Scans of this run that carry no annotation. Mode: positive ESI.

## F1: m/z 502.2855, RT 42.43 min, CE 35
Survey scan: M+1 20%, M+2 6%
{"177.0456","3" "323.1682","100" "484.2124","1"}

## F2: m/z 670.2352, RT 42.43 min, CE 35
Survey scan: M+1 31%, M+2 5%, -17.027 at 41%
{"221.1467","4" "271.0565","4" "287.2792","10" "288.7337","8" "317.2755","4" "403.4117","4" "420.3445","5" "422.3523","3" "424.4053","5" "455.2980","3" "456.3809","8" "470.8721","4" "477.2411","6" "480.5167","5" "486.1279","4" "494.2184","16" "500.9094","8" "508.1354","14" "509.7557","12" "513.3790","3" "536.1260","8" "538.0330","7" "547.1754","6" "574.1688","3" "580.4401","6" "590.6639","4" "598.6203","9" "616.2131","100" "617.2629","14" "624.0696","6" "625.3441","8" "626.3948","5" "633.8380","4" "645.4791","12" "651.5816","18" "652.5531","31"}

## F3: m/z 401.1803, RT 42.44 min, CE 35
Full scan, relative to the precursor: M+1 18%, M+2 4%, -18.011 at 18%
{"132.8326","2" "134.9706","2" "146.9924","5" "148.0895","3" "167.0032","9" "190.9561","4" "211.2401","3" "217.0842","6" "219.1244","10" "220.2373","3" "232.8240","2" "237.0811","5" "243.2547","7" "247.1396","2" "249.2130","3" "253.1434","3" "279.1865","4" "286.0891","3" "309.0051","5" "310.9827","2" "319.0995","2" "323.3169","2" "330.1799","5" "333.1723","5" "337.3957","4" "340.9581","2" "351.2284","8" "353.1193","5" "355.0742","39" "356.4127","13" "357.2576","2" "365.3598","6" "369.1866","7" "373.2113","12" "383.2574","100" "386.0529","4"}

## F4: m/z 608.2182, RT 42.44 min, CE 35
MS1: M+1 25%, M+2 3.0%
{"173.1380","4" "181.0457","20" "189.1797","3" "191.1084","2" "203.1046","6" "205.0485","77" "205.9924","4" "207.1381","2" "209.1010","3" "222.9731","2" "230.9756","22" "243.0335","4" "247.1317","53" "271.0758","14" "289.0457","67" "307.1322","11" "325.2950","3" "335.1746","2" "351.0526","3" "375.0674","39" "392.4606","15" "393.1911","100" "410.8245","28" "424.8020","3" "427.5107","6" "428.7456","76" "446.1327","13" "468.5292","2" "476.5745","2" "494.7255","2" "501.1171","2" "554.0773","2" "562.1386","2" "572.4741","3" "590.1440","14" "590.9742","3"}

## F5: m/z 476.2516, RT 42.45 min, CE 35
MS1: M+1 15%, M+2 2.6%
{"381.0317","4" "395.1510","1" "422.9484","100" "440.3381","9" "441.0789","12"}

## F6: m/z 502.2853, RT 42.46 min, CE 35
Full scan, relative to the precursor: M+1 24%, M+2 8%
{"176.9911","2" "323.1388","100" "484.2947","2"}

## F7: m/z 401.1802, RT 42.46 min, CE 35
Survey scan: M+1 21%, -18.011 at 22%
{"147.1553","4" "153.0989","3" "167.2066","5" "191.2468","3" "209.1936","5" "215.0222","4" "217.0670","3" "219.0978","3" "231.1966","5" "235.0688","5" "247.0133","2" "279.0656","5" "288.1311","3" "295.3114","4" "308.7838","7" "309.9900","4" "314.7981","3" "319.1326","4" "320.9839","3" "331.2649","4" "339.1668","5" "347.1852","2" "350.9873","5" "353.3940","3" "355.0283","34" "356.2182","13" "357.2106","4" "365.0992","3" "369.1449","10" "371.1721","4" "373.1972","4" "383.2562","100" "384.1913","3" "385.0888","3" "386.2808","5" "392.0104","3"}

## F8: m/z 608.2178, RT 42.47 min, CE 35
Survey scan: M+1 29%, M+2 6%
{"181.0434","22" "189.0105","5" "191.0413","3" "193.1173","4" "204.9862","82" "210.8820","3" "213.0229","3" "217.2452","3" "222.8721","2" "230.8913","11" "235.2134","2" "243.1843","2" "247.0334","100" "249.0609","3" "253.2280","3" "261.2922","2" "271.1516","16" "279.0033","3" "289.0529","62" "299.0362","2" "303.0731","2" "336.9338","2" "357.0413","6" "371.2643","2" "375.0233","22" "393.1424","79" "407.2513","2" "410.4914","8" "411.1309","25" "428.1285","21" "428.9194","41" "432.2580","2" "446.1650","6" "518.4165","3" "590.4752","10" "592.3171","3"}

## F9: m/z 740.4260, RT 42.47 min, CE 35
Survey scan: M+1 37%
{"220.9416","1" "265.0828","2" "309.1183","2" "353.0233","2" "385.1334","1" "397.2238","2" "441.1764","1" "455.1511","1" "473.1400","3" "517.2304","4" "561.1272","100"}

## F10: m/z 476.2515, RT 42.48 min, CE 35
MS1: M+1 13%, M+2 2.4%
{"381.0677","4" "422.9728","100" "439.7299","2" "440.7862","22"}

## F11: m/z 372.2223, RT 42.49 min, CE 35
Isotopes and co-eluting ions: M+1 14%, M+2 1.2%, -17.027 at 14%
{"147.0503","2" "190.9325","2" "234.9720","3" "309.0798","8" "355.0780","100"}

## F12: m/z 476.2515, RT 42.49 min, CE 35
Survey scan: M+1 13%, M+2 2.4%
{"380.8791","2" "382.0612","4" "422.9791","45" "423.9478","100" "439.9829","3" "440.9331","19" "441.8226","24" "459.1820","1"}

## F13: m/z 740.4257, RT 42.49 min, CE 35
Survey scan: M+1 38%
{"221.0301","1" "265.0387","3" "297.2403","1" "309.1555","2" "353.0747","3" "397.1805","1" "455.1298","1" "473.2087","2" "499.0866","1" "517.1970","3" "561.1916","100"}

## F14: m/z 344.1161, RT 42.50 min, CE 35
{"121.9124","2" "162.7951","3" "165.0526","25" "223.1141","100" "255.0494","10" "326.6806","96"}

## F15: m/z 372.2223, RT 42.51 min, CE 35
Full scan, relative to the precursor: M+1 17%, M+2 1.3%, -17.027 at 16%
{"147.0308","2" "190.8647","2" "234.9976","3" "279.0276","1" "308.8831","10" "355.1658","100"}

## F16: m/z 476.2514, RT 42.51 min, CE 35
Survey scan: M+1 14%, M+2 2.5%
{"294.1217","1" "381.1465","1" "382.1566","3" "423.2233","15" "423.9726","100" "441.0941","7" "441.8451","27" "459.2156","2"}

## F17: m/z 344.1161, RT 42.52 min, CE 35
{"122.0034","2" "162.8767","4" "164.9934","30" "179.9895","2" "223.0814","98" "255.0504","13" "325.0427","2" "325.9333","13" "326.7325","100"}

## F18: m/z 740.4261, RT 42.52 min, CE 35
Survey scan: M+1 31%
{"265.0583","2" "278.8307","1" "309.0059","4" "322.8959","1" "353.2706","3" "397.1843","2" "429.1929","1" "454.9543","1" "473.3243","3" "517.2949","3" "542.7780","2" "561.1707","100" "722.0316","1"}

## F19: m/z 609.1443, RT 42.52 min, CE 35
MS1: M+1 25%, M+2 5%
{"205.0856","2" "247.0457","2" "271.0084","100" "289.1446","2" "393.0339","2" "428.9057","2" "433.1676","6"}

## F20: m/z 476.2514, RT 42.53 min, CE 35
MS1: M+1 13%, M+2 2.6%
{"382.1414","2" "423.8969","100" "441.0208","5" "441.8546","20"}

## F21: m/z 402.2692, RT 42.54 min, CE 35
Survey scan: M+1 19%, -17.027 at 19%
{"147.0989","1" "297.1732","1" "385.1345","100"}

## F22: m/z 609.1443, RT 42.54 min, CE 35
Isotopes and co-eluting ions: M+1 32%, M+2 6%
{"271.0761","100" "392.9193","1" "428.8347","2" "433.1492","5"}

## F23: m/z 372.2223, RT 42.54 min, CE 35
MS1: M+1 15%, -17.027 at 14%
{"146.9844","2" "190.8117","1" "234.8311","2" "308.3352","2" "309.0437","7" "355.1558","100"}

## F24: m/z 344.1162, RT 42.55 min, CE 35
{"121.9691","2" "147.0605","1" "162.8318","3" "164.9511","19" "180.0365","1" "223.0179","100" "255.1374","12" "325.7690","8" "326.7279","69"}

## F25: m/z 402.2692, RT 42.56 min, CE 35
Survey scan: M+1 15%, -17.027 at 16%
{"385.1901","100"}

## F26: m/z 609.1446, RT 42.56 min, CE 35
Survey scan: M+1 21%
{"271.0774","100" "392.9562","1" "428.8690","1" "433.0990","6"}

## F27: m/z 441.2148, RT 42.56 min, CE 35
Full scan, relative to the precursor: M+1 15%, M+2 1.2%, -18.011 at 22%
{"147.1001","3" "166.9277","1" "184.9696","6" "190.9296","1" "193.1798","5" "204.1048","11" "205.0911","8" "206.1802","9" "219.0729","1" "228.9904","3" "230.1290","1" "232.9068","3" "234.9792","4" "245.1337","14" "261.0331","8" "265.1783","3" "271.1171","14" "279.2412","7" "289.1502","85" "293.2724","5" "297.2543","2" "337.2523","3" "355.3815","7" "357.0636","2" "361.2986","2" "367.1595","2" "371.1374","1" "381.1774","2" "382.3122","2" "383.2758","2" "396.0142","1" "397.2595","100" "406.4701","1" "423.2375","26" "424.3483","15" "432.2834","4"}

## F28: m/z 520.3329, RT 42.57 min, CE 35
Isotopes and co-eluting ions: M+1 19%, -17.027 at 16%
{"339.1705","1" "429.2584","15" "466.8207","2" "484.9299","1" "503.1240","100"}

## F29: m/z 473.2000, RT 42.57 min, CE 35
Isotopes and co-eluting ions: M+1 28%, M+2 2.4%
{"223.1627","6" "224.9072","14" "243.0013","11" "260.9979","8" "275.1276","6" "293.2755","18" "311.0488","21" "315.3320","8" "320.8926","40" "323.1316","23" "325.2497","13" "327.1525","9" "345.1847","6" "351.2248","5" "353.1128","6" "357.2362","10" "367.3597","13" "367.9880","9" "369.4424","7" "377.3397","5" "385.9754","6" "387.1941","10" "389.3558","12" "403.3575","24" "406.0849","6" "413.1149","11" "417.1761","21" "429.3246","32" "437.3294","14" "442.3302","9" "443.0385","23" "444.6790","24" "446.4779","7" "454.4552","47" "455.2002","100" "456.1369","59"}

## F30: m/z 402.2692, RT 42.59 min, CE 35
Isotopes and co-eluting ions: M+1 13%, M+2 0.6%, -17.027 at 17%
{"147.0571","1" "297.1516","1" "385.1290","100"}

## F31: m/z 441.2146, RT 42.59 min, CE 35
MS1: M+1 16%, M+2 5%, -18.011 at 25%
{"142.9688","2" "148.9035","3" "193.0363","5" "203.2306","3" "204.1102","7" "207.1319","3" "220.2766","2" "222.0342","2" "226.9792","4" "233.0611","3" "245.1185","9" "253.2731","3" "255.1122","2" "271.1393","10" "275.2734","2" "277.1768","2" "279.1467","21" "281.8165","2" "285.1403","2" "289.1171","75" "295.3208","6" "302.2382","2" "337.0562","5" "351.1996","6" "353.2423","3" "355.3721","2" "367.2168","5" "370.1609","2" "376.4596","4" "381.3574","3" "397.2457","100" "411.4903","3" "414.2634","2" "422.6949","8" "423.4455","19" "424.3477","9"}

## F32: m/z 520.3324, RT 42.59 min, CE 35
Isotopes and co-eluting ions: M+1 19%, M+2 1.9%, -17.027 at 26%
{"295.1883","1" "339.1487","1" "383.2482","1" "385.1791","1" "429.1910","16" "467.1245","1" "503.2095","100"}

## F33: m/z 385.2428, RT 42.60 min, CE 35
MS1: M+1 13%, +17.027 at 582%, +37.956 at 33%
{"116.8522","2" "121.0228","1" "133.0586","100" "147.0060","97" "175.0475","3" "177.0479","56" "187.0098","1" "190.8977","32" "195.1425","3" "205.0840","23" "209.1568","3" "219.1624","2" "221.0761","31" "223.1604","63" "234.8504","7" "238.9996","2" "253.1609","14" "262.2174","2" "265.1559","15" "279.2171","3" "297.1589","54" "309.0839","16" "322.1425","1" "323.0185","2" "339.1642","2" "341.0871","49" "352.9137","1" "367.0878","19"}

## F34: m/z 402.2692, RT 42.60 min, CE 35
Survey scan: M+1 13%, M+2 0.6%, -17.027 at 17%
{"297.0943","1" "342.3355","1" "385.1569","21" "386.1640","100"}

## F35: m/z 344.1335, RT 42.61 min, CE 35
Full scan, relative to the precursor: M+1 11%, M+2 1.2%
{"121.9401","2" "162.9273","3" "165.0294","22" "223.0759","100" "255.1002","12" "325.8256","8" "326.6805","80"}

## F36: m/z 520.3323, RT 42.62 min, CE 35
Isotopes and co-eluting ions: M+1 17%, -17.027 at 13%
{"385.2264","1" "429.2058","15" "466.8663","2" "503.1729","100"}

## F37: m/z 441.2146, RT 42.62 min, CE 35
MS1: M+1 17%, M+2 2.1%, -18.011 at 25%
{"157.0085","2" "167.2146","4" "193.1205","3" "204.0203","11" "205.0761","3" "206.1560","7" "220.0553","2" "227.0890","6" "245.0520","18" "246.1454","2" "251.3083","4" "261.0600","5" "271.0802","6" "279.1189","8" "287.0667","3" "288.9559","100" "293.1172","2" "295.0817","11" "304.0989","4" "310.0638","3" "337.3542","5" "342.1156","2" "354.2672","4" "355.0868","2" "367.9370","2" "378.9728","7" "382.2894","5" "397.2010","88" "405.3471","4" "409.1155","7" "411.2190","4" "413.0249","7" "417.5065","3" "422.4525","6" "423.3497","39" "424.4341","28"}

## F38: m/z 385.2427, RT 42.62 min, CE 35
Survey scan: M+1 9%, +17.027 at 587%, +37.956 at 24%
{"117.0238","2" "121.0607","1" "131.0982","2" "133.0505","96" "147.0535","100" "175.0299","7" "177.0531","72" "179.1589","1" "189.8007","4" "190.7912","19" "205.0874","25" "206.0308","1" "209.1617","4" "221.0425","27" "223.0849","58" "234.7773","7" "253.1456","10" "265.3072","10" "279.1741","7" "295.2431","1" "297.0995","53" "309.0872","16" "320.9402","1" "322.9081","4" "341.1545","34" "353.1723","5" "367.1085","13"}

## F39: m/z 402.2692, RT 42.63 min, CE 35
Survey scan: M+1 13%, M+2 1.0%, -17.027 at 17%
{"146.9277","1" "298.2153","1" "385.3037","48" "386.3012","100"}

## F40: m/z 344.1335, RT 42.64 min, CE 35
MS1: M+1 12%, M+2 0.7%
{"121.9867","2" "162.9403","3" "164.9842","18" "223.0844","100" "254.9991","11" "325.8860","9" "326.7086","64"}

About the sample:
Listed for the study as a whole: Petroselinum crispum, blank sample
Mass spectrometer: LTQ-FT (Thermo Fisher Scientific)
Run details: cultivar: Paramount; organism: Petroselinum crispum; tissue: shoot
Title: LC-MS analysis of parsley
